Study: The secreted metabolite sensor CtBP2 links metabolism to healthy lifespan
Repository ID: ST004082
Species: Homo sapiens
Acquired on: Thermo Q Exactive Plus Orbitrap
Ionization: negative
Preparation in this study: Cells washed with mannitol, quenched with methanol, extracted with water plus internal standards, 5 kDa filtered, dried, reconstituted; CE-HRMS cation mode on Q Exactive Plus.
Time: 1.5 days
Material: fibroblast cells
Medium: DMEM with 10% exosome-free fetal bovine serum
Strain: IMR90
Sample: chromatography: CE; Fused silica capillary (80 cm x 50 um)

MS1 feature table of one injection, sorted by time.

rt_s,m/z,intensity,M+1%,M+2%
850,76.970,2.0e4,-,-
852,96.960,7.5e3,-,-
853,108.996,4.1e4,-,-
853,155.002,1.6e4,-,-
853,98.974,1.0e4,-,-
854,73.029,1.4e4,-,-
854,207.012,5.0e3,-,-
856,158.925,1.5e4,-,-
859,80.963,6.4e3,-,-
860,108.996,4.1e4,-,-
861,94.981,5.7e4,-,-
861,96.968,7.0e3,-,-
863,176.936,4.8e4,-,-
863,108.996,4.3e4,-,-
863,181.072,3.4e4,-,-
865,76.970,2.0e4,-,-
866,555.994,5.8e3,-,-
867,94.981,6.0e4,-,-
871,94.981,6.4e4,-,-
871,176.936,5.2e4,-,-
871,108.996,4.0e4,-,-
871,75.561,2.1e4,-,-
871,76.970,2.0e4,-,-
871,98.974,9.8e3,-,-
873,94.981,5.9e4,-,-
874,80.963,5.8e3,-,-
875,166.975,3.4e4,-,-
875,184.985,2.0e4,-,-
876,75.561,2.1e4,-,-
876,148.964,5.2e3,-,-
877,158.925,1.5e4,-,-
877,264.952,2.3e5,3,2
877,184.985,2.8e4,5,3
878,362.929,9.2e4,4,4
878,136.964,9.9e3,-,-
878,80.963,5.6e3,-,-
879,558.882,8.5e3,-,-
879,166.975,3.9e4,4,-
880,460.905,2.0e4,-,-
880,154.947,5.3e3,-,-
880,110.985,9.5e3,-,-
880,98.974,9.2e3,-,-
880,344.918,6.1e3,-,-
882,75.561,2.0e4,-,-
883,181.072,3.4e4,-,-
883,158.925,1.4e4,-,-
883,96.960,7.9e3,-,-
884,94.981,5.4e4,-,-
884,176.936,5.0e4,-,-
885,108.996,4.4e4,-,-
886,76.970,1.9e4,-,-
887,94.981,5.3e4,-,-
887,176.936,4.7e4,-,-
889,75.562,2.1e4,-,-
890,176.936,5.0e4,-,-
890,73.029,1.3e4,9,-
891,108.996,4.2e4,-,-
894,94.981,5.9e4,-,-
894,80.963,6.0e3,-,-
894,409.145,5.2e3,28,-
895,76.970,2.0e4,-,-
895,98.974,8.8e3,-,-
896,174.947,5.4e4,-,-
897,108.996,3.7e4,2,-
897,184.985,7.3e3,-,-
897,96.971,7.1e3,-,-
897,282.962,5.3e3,-,-
898,380.939,6.5e3,-,-
898,207.012,4.9e3,-,-
899,176.936,5.3e4,-,-
899,75.562,2.2e4,-,-
899,76.970,2.2e4,-,-
899,98.974,9.6e3,-,-
899,254.913,6.8e3,-,-
907,181.072,3.2e4,-,-
907,155.002,1.5e4,-,-
907,73.029,1.3e4,-,-
908,76.970,2.0e4,-,-
908,174.947,5.3e4,-,-
909,176.936,5.1e4,-,-
910,75.561,2.3e4,-,-
910,158.925,1.5e4,-,-
910,80.963,6.8e3,-,-
910,494.969,6.3e3,-,-
912,108.996,4.0e4,-,-
912,184.985,3.4e4,-,-
913,181.072,3.1e4,-,-
913,98.974,9.6e3,-,-
915,94.981,5.9e4,-,-
915,96.968,6.6e3,-,-
915,184.985,4.3e4,5,-
915,380.939,2.9e4,-,-
916,282.962,2.5e4,-,-
916,370.978,8.0e3,-,-
916,478.916,6.8e3,-,-
916,105.019,7.0e3,-,-
918,108.996,3.7e4,-,-
918,76.970,2.1e4,-,-
919,108.996,4.5e4,-,-
920,176.936,4.9e4,-,-
